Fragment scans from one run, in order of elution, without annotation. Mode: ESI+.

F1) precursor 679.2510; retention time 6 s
(365.1341; 100)
(337.1079; 53)
(366.1407; 21)
(195.0972; 8)
(486.9005; 7)
(338.1056; 7)
(399.8747; 6)
(336.1139; 5)
(516.8678; 5)
(587.9141; 5)
(624.0367; 5)
(415.0509; 5)
(318.9969; 5)
(591.2210; 5)
(493.9889; 4)
(555.0300; 4)
(169.0488; 4)
(654.2177; 4)
(369.0724; 4)
(515.9890; 4)
(526.9805; 4)

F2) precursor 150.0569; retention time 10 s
(105.0292; 100)
(122.0193; 27)
(123.9737; 19)
(132.0064; 17)

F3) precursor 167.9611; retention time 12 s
(84.9544; 100)
(167.9614; 89)
(105.9583; 80)
(149.9499; 77)
(143.9934; 49)
(125.9822; 31)
(102.9652; 15)
(162.0075; 14)
(123.9723; 9)
(151.9471; 8)
(107.9567; 8)
(145.0323; 6)
(146.0232; 5)
(163.0396; 4)
(124.9642; 4)
(128.0169; 4)
(138.9913; 3)
(120.9833; 3)
(127.0210; 3)
(86.9873; 2)
(123.0597; 2)
(105.0266; 2)
(126.9314; 2)
(84.8994; 2)
(144.9508; 2)
(112.9615; 2)
(155.0241; 2)
(157.2058; 2)
(86.0218; 2)
(129.0181; 2)
(146.1613; 1)
(151.9724; 1)
(121.9817; 1)
(127.9536; 1)
(165.0774; 1)
(85.9514; 1)

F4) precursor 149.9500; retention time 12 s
(105.9583; 100)
(128.0151; 19)
(149.9508; 12)
(146.0263; 11)
(123.9698; 7)
(107.9554; 6)
(110.0044; 5)
(126.9331; 2)
(86.9864; 1)
(106.9614; 1)
(129.0177; 1)
(100.0198; 1)
(82.9414; 1)
(144.9437; 1)
(136.9301; 1)

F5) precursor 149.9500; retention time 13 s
(105.9586; 100)
(128.0157; 26)
(146.0265; 17)
(149.9497; 15)
(107.9557; 8)
(110.0047; 8)
(123.9697; 6)
(144.9429; 2)
(82.0087; 2)
(106.9621; 1)
(126.9335; 1)
(100.0206; 1)

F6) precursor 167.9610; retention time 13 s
(84.9544; 100)
(105.9585; 74)
(149.9501; 57)
(167.9594; 54)
(125.9828; 39)
(143.9935; 30)
(162.0064; 19)
(102.9660; 18)
(107.9563; 9)
(151.9483; 5)
(145.0304; 4)
(163.0433; 4)
(127.0212; 4)
(123.9699; 3)
(163.0060; 2)
(86.0521; 2)
(106.9701; 2)
(126.9862; 2)
(144.9493; 2)
(86.9883; 2)
(147.0211; 2)
(104.9974; 1)
(120.9734; 1)
(128.0152; 1)
(163.9925; 1)
(145.0044; 1)
(146.0311; 1)
(164.0448; 1)
(129.0182; 1)
(143.8997; 1)
(126.9319; 1)
(106.1062; 1)
(124.9734; 1)
(138.9871; 1)
(140.9847; 1)

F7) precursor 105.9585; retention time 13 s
(104.1032; 100)
(105.9584; 72)
(88.0341; 50)
(86.0527; 12)

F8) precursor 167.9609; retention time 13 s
(167.9612; 100)
(149.9495; 88)
(84.9540; 76)
(105.9579; 63)
(143.9949; 32)
(162.0060; 29)
(107.9540; 22)
(125.9810; 20)
(102.9665; 18)
(165.0532; 10)
(147.0464; 8)
(110.0025; 7)
(146.0598; 5)
(151.9498; 5)
(100.0210; 5)
(109.0196; 5)
(145.0264; 5)
(115.9925; 4)
(104.9617; 4)
(147.0200; 4)
(150.9848; 4)
(161.0107; 4)
(126.9886; 4)
(156.9872; 4)
(76.0299; 3)
(134.9745; 3)
(150.9535; 3)
(163.0401; 3)
(155.9823; 3)
(127.0193; 3)
(130.9646; 3)
(101.0185; 3)
(125.9510; 3)
(144.9458; 3)
(149.9286; 3)
(120.9826; 3)

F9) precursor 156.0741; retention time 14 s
(156.0741; 100)
(110.0674; 59)
(131.0016; 7)
(149.0098; 7)
(120.0215; 7)
(112.0266; 6)
(147.0266; 6)
(128.0177; 5)
(111.0156; 5)
(125.0121; 4)
(117.0180; 4)
(141.0265; 4)
(132.0228; 3)
(126.0273; 3)
(105.0140; 3)
(98.9377; 3)
(111.9527; 2)
(124.0246; 2)
(111.0684; 2)
(103.0217; 2)
(95.0549; 2)
(121.0303; 2)
(127.0631; 2)
(75.0314; 2)
(114.0220; 2)
(110.0092; 2)
(146.0284; 2)
(127.0262; 2)
(82.9348; 2)
(148.9861; 2)
(135.0305; 2)
(134.0211; 2)
(97.0252; 2)
(129.0284; 2)
(112.0015; 1)
(139.9215; 1)

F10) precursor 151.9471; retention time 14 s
(107.9559; 100)
(151.9497; 20)
(137.0233; 20)
(128.0153; 20)
(146.0257; 16)
(130.0148; 15)
(146.9426; 12)
(108.9550; 11)
(129.0188; 10)
(119.0142; 9)
(147.0290; 9)
(125.9672; 8)
(109.9529; 8)
(110.0093; 7)
(145.9864; 5)
(105.9576; 5)
(127.9664; 5)
(121.0629; 4)
(102.8905; 4)
(114.0225; 4)
(122.0367; 4)
(98.9709; 3)
(150.0291; 3)
(105.0331; 3)
(126.9692; 3)
(82.0082; 3)
(148.0270; 3)
(111.0187; 3)
(138.0352; 3)
(97.9915; 2)
(112.0015; 2)
(115.0831; 2)
(123.9644; 2)
(140.0421; 2)

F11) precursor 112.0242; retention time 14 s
(112.0243; 100)
(93.0155; 94)
(99.0153; 44)
(84.0095; 28)
(106.0242; 8)
(103.0195; 6)
(90.0131; 5)
(97.0181; 4)
(75.0042; 3)
(102.0206; 2)
(98.9696; 2)
(81.0038; 2)
(75.0344; 1)
(108.0200; 1)
(94.0139; 1)
(90.0718; 1)
(102.9985; 1)

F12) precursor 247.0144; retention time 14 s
(247.0132; 100)
(172.9765; 63)
(156.0327; 43)
(200.0425; 32)
(198.9939; 20)
(174.9735; 20)
(165.0392; 15)
(200.9894; 15)
(191.0375; 14)
(209.0499; 10)
(201.0467; 9)
(202.0623; 9)
(156.9764; 8)
(154.9675; 6)
(204.9657; 6)
(124.9539; 5)
(150.0337; 5)
(199.9869; 4)
(155.0146; 4)
(173.9805; 4)
(229.0047; 4)
(158.9756; 4)
(130.9975; 3)
(180.9800; 3)
(126.9514; 3)
(126.0204; 3)
(176.9726; 3)
(128.1204; 3)
(187.9777; 3)
(205.1718; 3)
(217.1176; 3)
(219.0161; 3)
(156.9470; 3)
(182.0652; 3)
(149.0110; 3)
(169.9646; 3)

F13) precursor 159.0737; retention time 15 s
(112.0239; 100)
(113.0682; 39)
(159.0736; 33)
(121.0287; 28)
(93.0158; 9)
(115.0823; 7)
(99.0153; 6)
(106.0227; 5)
(114.0502; 5)
(114.0191; 5)
(98.9722; 4)
(130.9985; 4)
(123.0290; 3)
(103.0193; 3)
(140.9641; 3)
(149.0109; 3)
(141.0634; 3)
(136.0073; 3)
(102.0506; 3)
(90.0114; 3)
(88.0352; 3)
(75.0031; 2)
(107.0163; 2)
(130.0443; 2)
(84.0116; 2)
(148.9324; 2)
(85.0216; 2)
(139.9346; 2)
(132.0636; 2)
(96.0389; 2)
(122.0286; 2)
(116.0683; 2)
(88.0661; 1)
(142.0472; 1)
(113.0278; 1)

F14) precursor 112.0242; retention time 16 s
(93.0155; 100)
(112.0238; 98)
(99.0170; 40)
(84.0098; 38)
(90.0121; 27)
(103.0179; 9)
(106.0232; 7)
(89.0265; 6)
(81.0043; 5)
(75.0006; 5)
(102.0192; 4)
(75.0420; 4)
(107.0281; 3)

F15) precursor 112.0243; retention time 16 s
(93.0158; 100)
(112.0247; 95)
(99.0156; 68)
(90.0106; 17)
(84.0107; 13)
(108.0210; 11)
(106.0223; 10)
(96.0425; 6)
(102.0215; 5)
(91.0080; 5)
(106.9432; 4)
(110.0625; 4)
(87.9767; 3)
(88.0132; 3)

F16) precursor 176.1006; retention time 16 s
(159.0742; 100)
(176.1003; 20)
(113.0682; 19)
(112.0248; 13)
(121.0300; 11)
(116.0680; 6)
(160.0763; 5)
(130.9989; 4)
(130.0959; 4)
(133.0299; 4)
(139.0415; 3)
(148.0509; 3)
(110.9741; 2)
(99.0176; 2)
(114.0449; 2)
(112.0551; 2)
(133.0970; 2)
(162.9868; 2)
(120.0244; 2)
(93.0239; 2)
(112.1151; 2)
(105.0291; 2)
(149.0088; 2)
(118.0503; 2)
(125.0157; 2)
(152.0400; 2)
(126.9447; 2)
(142.0102; 2)
(158.0798; 2)
(110.9595; 1)
(128.9469; 1)

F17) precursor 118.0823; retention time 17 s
(118.0829; 100)
(108.0043; 9)
(102.0177; 9)
(99.0085; 8)
(104.9975; 7)
(81.0522; 5)

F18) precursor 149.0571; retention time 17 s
(149.0566; 100)
(84.0382; 19)
(130.0470; 9)
(102.0497; 9)
(105.0298; 6)
(105.9601; 5)
(131.0509; 5)
(120.0225; 4)
(136.9994; 4)
(122.0161; 3)
(144.9439; 3)
(86.0092; 2)
(106.0465; 2)
(139.0218; 2)
(85.0228; 2)
(123.9610; 2)
(130.9970; 2)
(88.0343; 2)

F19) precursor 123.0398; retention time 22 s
(123.0413; 100)
(95.0431; 17)
(80.0465; 9)
(90.9420; 7)
(117.9398; 6)

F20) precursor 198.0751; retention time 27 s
(198.0728; 100)
(126.0521; 13)
(132.0437; 12)
(137.0592; 12)
(188.1262; 8)
(146.0397; 8)
(147.0360; 8)
(149.0199; 7)
(174.9829; 7)
(175.9715; 6)
(134.9946; 6)
(121.0236; 5)
(153.9602; 5)
(185.9879; 5)
(128.9509; 5)
(141.9501; 5)
(119.0411; 4)
(127.0385; 4)
(167.0371; 4)

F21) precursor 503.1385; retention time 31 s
(503.1370; 100)
(341.0839; 23)
(247.0559; 13)
(345.0395; 7)
(396.9761; 7)
(427.0772; 6)
(189.0779; 6)
(324.0103; 6)
(350.9790; 6)
(342.0852; 5)
(451.0421; 5)
(500.1895; 5)
(197.0403; 5)
(298.0257; 5)
(340.0788; 5)
(149.0577; 5)
(389.0881; 5)
(439.3301; 5)
(166.9187; 4)
(377.0562; 4)
(218.9811; 4)
(248.0451; 4)
(362.0043; 4)
(375.0124; 4)
(487.1165; 4)
(154.9988; 4)
(253.0235; 4)
(295.0501; 4)
(189.0100; 4)
(191.0197; 4)
(354.9679; 4)
(405.0475; 4)
(411.9695; 4)
(160.9924; 3)
(299.7881; 3)
(347.0327; 3)

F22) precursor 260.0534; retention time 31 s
(260.0536; 100)
(168.9810; 57)
(179.0397; 49)
(201.0056; 49)
(161.0237; 43)
(223.0471; 41)
(184.9642; 37)
(249.0532; 37)
(176.0072; 33)
(178.0722; 31)
(126.0183; 30)
(207.0189; 30)
(85.0189; 29)
(110.0922; 29)
(167.0219; 29)
(234.9871; 29)
(185.9604; 27)
(213.0035; 27)
(246.9784; 27)
(139.0708; 26)
(87.0379; 24)
(105.0125; 24)

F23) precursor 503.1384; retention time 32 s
(503.1373; 100)
(341.0835; 14)
(337.1032; 6)
(340.0791; 5)
(182.0630; 4)
(355.0430; 4)
(161.0395; 3)
(358.1049; 3)
(237.0227; 3)
(314.0461; 3)
(356.0579; 3)
(263.0602; 3)
(435.5239; 3)
(354.9990; 3)
(405.0867; 3)
(501.5653; 3)
(319.9702; 3)
(343.0719; 3)
(152.0455; 3)
(156.0064; 3)
(368.0308; 3)
(411.0595; 3)
(259.0567; 2)
(338.1197; 2)
(367.0649; 2)
(328.9837; 2)
(357.0153; 2)
(387.0646; 2)
(179.0171; 2)
(211.1606; 2)
(226.9275; 2)
(284.9915; 2)
(366.9929; 2)
(501.1201; 2)
(189.0694; 2)
(318.0854; 2)

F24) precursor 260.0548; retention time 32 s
(191.0214; 100)
(212.0498; 61)
(127.0415; 48)
(141.0631; 44)
(133.0427; 42)
(215.0925; 42)
(215.2568; 42)
(186.0403; 39)
(219.0037; 39)
(155.0637; 38)
(115.0335; 36)
(215.0664; 36)
(152.9864; 35)
(159.0682; 33)
(161.9872; 33)
(145.0097; 32)
(162.0608; 32)
(85.0212; 30)
(163.0713; 30)
(189.0194; 29)
(190.9836; 29)
(240.0816; 29)
(172.9944; 27)
(176.0091; 26)
(197.0520; 24)

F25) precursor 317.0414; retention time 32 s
(149.0561; 100)
(105.0281; 13)
(150.0631; 13)
(315.0785; 6)
(199.0922; 5)
(260.0543; 4)
(169.0472; 3)
(205.0146; 3)
(106.0314; 3)
(206.9961; 3)
(211.1443; 3)
(236.0697; 3)
(200.0525; 2)
(201.0022; 2)
(243.0513; 2)
(194.9231; 2)
(300.0490; 2)
(259.0892; 2)
(289.0617; 2)
(291.0675; 2)
(266.0698; 2)
(268.1503; 2)
(230.9881; 2)
(296.0712; 2)
(147.0737; 2)
(189.9830; 2)
(203.0293; 2)
(276.0480; 2)
(281.9897; 2)
(219.0650; 2)
(97.0282; 2)
(141.0618; 2)
(163.0248; 2)
(292.0634; 2)
(301.0708; 2)
(113.0615; 2)

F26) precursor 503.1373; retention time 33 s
(503.1381; 100)
(341.0825; 18)
(141.0628; 10)
(342.1051; 9)
(337.1088; 7)
(189.0066; 7)
(443.3134; 6)
(161.0168; 5)
(311.0393; 4)
(340.0762; 4)
(233.0754; 4)
(129.0618; 4)
(261.1139; 4)
(348.8994; 4)
(192.8992; 4)
(283.9796; 3)
(300.1504; 3)
(340.1144; 3)
(347.0219; 3)
(371.0512; 3)
(273.1434; 3)
(342.0756; 3)
(354.0365; 3)
(355.0972; 3)
(438.1253; 3)
(323.0773; 3)
(179.0268; 3)
(279.0993; 3)
(311.0741; 3)
(328.9839; 3)
(332.0168; 3)
(363.0597; 3)
(377.0127; 3)
(151.0730; 3)
(246.9926; 3)
(413.2684; 3)

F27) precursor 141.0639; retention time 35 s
(141.0617; 100)
(90.9418; 20)
(113.9580; 11)
(115.9786; 11)
(122.0128; 9)
(129.9652; 8)
(112.0232; 8)
(130.9638; 7)
(113.0552; 7)
(123.0035; 7)
(95.0821; 6)
(98.0529; 6)
(118.9403; 6)
(124.9487; 6)
(88.9272; 6)
(96.0896; 6)
(115.9585; 6)

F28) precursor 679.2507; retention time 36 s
(365.1349; 100)
(337.1028; 67)
(366.1425; 44)
(338.1032; 18)
(591.0114; 9)
(365.1789; 7)
(459.4692; 6)
(606.0812; 6)
(502.5168; 6)
(518.4655; 6)
(567.5021; 6)
(343.1667; 5)
(366.9526; 5)
(563.5682; 5)
(625.3885; 5)
(476.9839; 4)
(501.3883; 4)
(141.0884; 4)
(535.8900; 4)
(325.0855; 4)
(367.0976; 4)
(337.3051; 4)
(643.9807; 4)
(257.0631; 4)
(377.9920; 4)
(427.0855; 4)
(554.9855; 4)
(165.0781; 3)
(461.8719; 3)

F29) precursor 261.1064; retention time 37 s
(261.1074; 100)
(105.0253; 8)
(236.9388; 8)
(135.0153; 8)
(133.0482; 7)
(197.0107; 7)
(207.1332; 7)
(164.9170; 7)
(237.0308; 7)
(191.0327; 6)
(149.0991; 6)
(212.9410; 6)
(231.0508; 5)
(205.0036; 5)

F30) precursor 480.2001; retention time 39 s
(166.0834; 100)
(120.0743; 33)
(149.0516; 11)
(167.0870; 8)
(387.2458; 8)
(346.0815; 7)
(337.1027; 7)
(314.9912; 6)
(250.0850; 6)
(213.0495; 6)
(141.9659; 5)
(285.0690; 5)
(478.1064; 5)
(338.9932; 5)
(345.0886; 5)
(451.0419; 5)
(277.0592; 5)
(390.4719; 5)
(318.0302; 4)
(326.1345; 4)
(374.9138; 4)
(399.1358; 4)
(167.0453; 4)
(286.9805; 4)
(363.0583; 4)
(426.7658; 4)
(259.0939; 4)
(260.9163; 4)
(278.9545; 4)
(262.9536; 3)

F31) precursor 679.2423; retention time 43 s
(365.1348; 100)
(337.1040; 59)
(366.1427; 26)
(338.1073; 19)
(525.4721; 12)
(579.9342; 8)
(534.8997; 7)
(482.0491; 7)
(517.1555; 7)
(573.9240; 6)
(293.0278; 6)
(472.9236; 6)
(428.9096; 6)
(301.9738; 5)
(179.0270; 5)
(219.9538; 5)
(529.0769; 5)
(402.1632; 4)
(408.9362; 4)
(591.8832; 4)
(491.9716; 4)
(571.1578; 4)
(366.9477; 4)
(543.8961; 4)
(556.4444; 4)
(590.9036; 3)

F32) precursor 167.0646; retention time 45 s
(167.0671; 100)
(84.9544; 23)
(125.9817; 14)
(143.9937; 13)
(113.9612; 10)
(129.9791; 9)
(106.0320; 9)
(116.9995; 8)
(120.0719; 8)
(131.0454; 7)
(150.0284; 6)
(148.0778; 5)

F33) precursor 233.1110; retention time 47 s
(141.0640; 100)
(148.9871; 16)
(163.0730; 14)
(217.0866; 13)
(105.0284; 12)
(196.1311; 11)
(212.0198; 10)
(87.0336; 9)
(159.0727; 9)
(157.0714; 9)
(218.0682; 9)
(206.9897; 8)
(216.0888; 8)
(131.9673; 8)
(142.1168; 8)
(191.0446; 8)
(209.0602; 8)
(219.8746; 8)
(175.9777; 7)
(215.0822; 7)
(168.9776; 7)
(197.0598; 7)

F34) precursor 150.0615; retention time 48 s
(150.0617; 100)
(105.0284; 74)
(123.9787; 26)
(105.9576; 17)
(117.0340; 17)

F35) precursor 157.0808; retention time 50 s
(157.0797; 100)
(106.9886; 11)
(121.0284; 8)
(101.0534; 7)
(132.9794; 7)
(141.0664; 5)
(115.9591; 5)
(110.0259; 4)
(121.0962; 4)
(155.0434; 4)
(130.0512; 4)
(124.9961; 4)

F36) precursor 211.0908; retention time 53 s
(149.0566; 100)
(211.0923; 39)
(105.0276; 13)
(165.0274; 8)
(181.9576; 7)
(123.1056; 7)
(133.0970; 7)
(187.9611; 7)
(194.0772; 7)
(89.0528; 6)
(161.9997; 6)
(125.9814; 6)
(131.9724; 6)
(143.9898; 6)
(186.9613; 6)
(193.0742; 6)
(193.1773; 6)
(149.1116; 5)
(188.9192; 5)
(150.0604; 5)
(151.9833; 5)
(175.0920; 4)

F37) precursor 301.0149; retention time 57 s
(221.0578; 100)
(222.0598; 27)
(223.0571; 23)
(186.0860; 22)
(185.0815; 14)
(301.0166; 12)
(239.0953; 6)
(237.0115; 6)
(113.9629; 5)
(282.0598; 5)
(283.0158; 5)
(169.0469; 4)
(270.8868; 4)
(251.0684; 4)
(244.8866; 4)
(214.9973; 3)
(139.1074; 3)
(283.2625; 3)
(212.9333; 3)
(204.0346; 3)
(287.9623; 2)

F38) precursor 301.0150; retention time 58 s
(221.0576; 100)
(223.0558; 17)
(222.0619; 13)
(186.0880; 10)
(301.0160; 10)
(185.0782; 7)
(204.0288; 7)
(157.0774; 5)
(187.0928; 4)
(167.0601; 3)
(185.1846; 3)
(299.1685; 3)
(180.0363; 3)
(169.0662; 3)
(205.0324; 3)
(181.0767; 3)
(209.0746; 2)
(168.9807; 2)
(172.9501; 2)
(188.9733; 2)
(201.0387; 2)
(219.0109; 2)
(221.0046; 2)
(282.1183; 2)
(299.2510; 2)
(283.2809; 2)
(206.0270; 2)
(219.0393; 2)
(233.0589; 2)
(286.1608; 2)
(224.0567; 2)
(229.0742; 2)
(233.0829; 2)
(253.8192; 2)
(255.0464; 2)
(233.0203; 1)

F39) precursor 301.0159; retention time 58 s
(221.0579; 100)
(222.0616; 16)
(186.0886; 14)
(223.0566; 11)
(185.0785; 10)
(121.0282; 5)
(253.0129; 4)
(187.0918; 3)
(148.0090; 3)
(263.0755; 3)
(160.9965; 3)
(279.0325; 3)
(289.9950; 3)
(181.0460; 3)
(204.0252; 3)
(239.0959; 3)
(145.0860; 3)
(118.9385; 2)
(128.0468; 2)
(158.0858; 2)
(225.0773; 2)
(153.0910; 2)
(157.0654; 2)
(258.9133; 2)
(147.0265; 2)
(233.0722; 2)
(131.0562; 2)
(160.0793; 2)
(177.1640; 2)
(265.0203; 2)
(288.9990; 2)
(256.0240; 2)

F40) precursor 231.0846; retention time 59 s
(231.0846; 100)
(218.0748; 81)
(156.9957; 59)
(185.0576; 59)
(147.0249; 57)
(224.9727; 57)
(134.9679; 56)
(143.0643; 48)
(105.0074; 46)
(170.9946; 43)
(202.0468; 39)
(144.0782; 37)
(160.9769; 37)
(169.9718; 35)
(167.0742; 33)
(198.9676; 33)
(205.0597; 33)
(188.1228; 30)

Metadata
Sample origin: Homo sapiens
Instrument: maXis
Study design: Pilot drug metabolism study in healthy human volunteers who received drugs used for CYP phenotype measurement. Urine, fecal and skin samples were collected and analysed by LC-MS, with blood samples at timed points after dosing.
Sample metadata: material: skin; clinical group: healthy
Title: DrugMetabolism
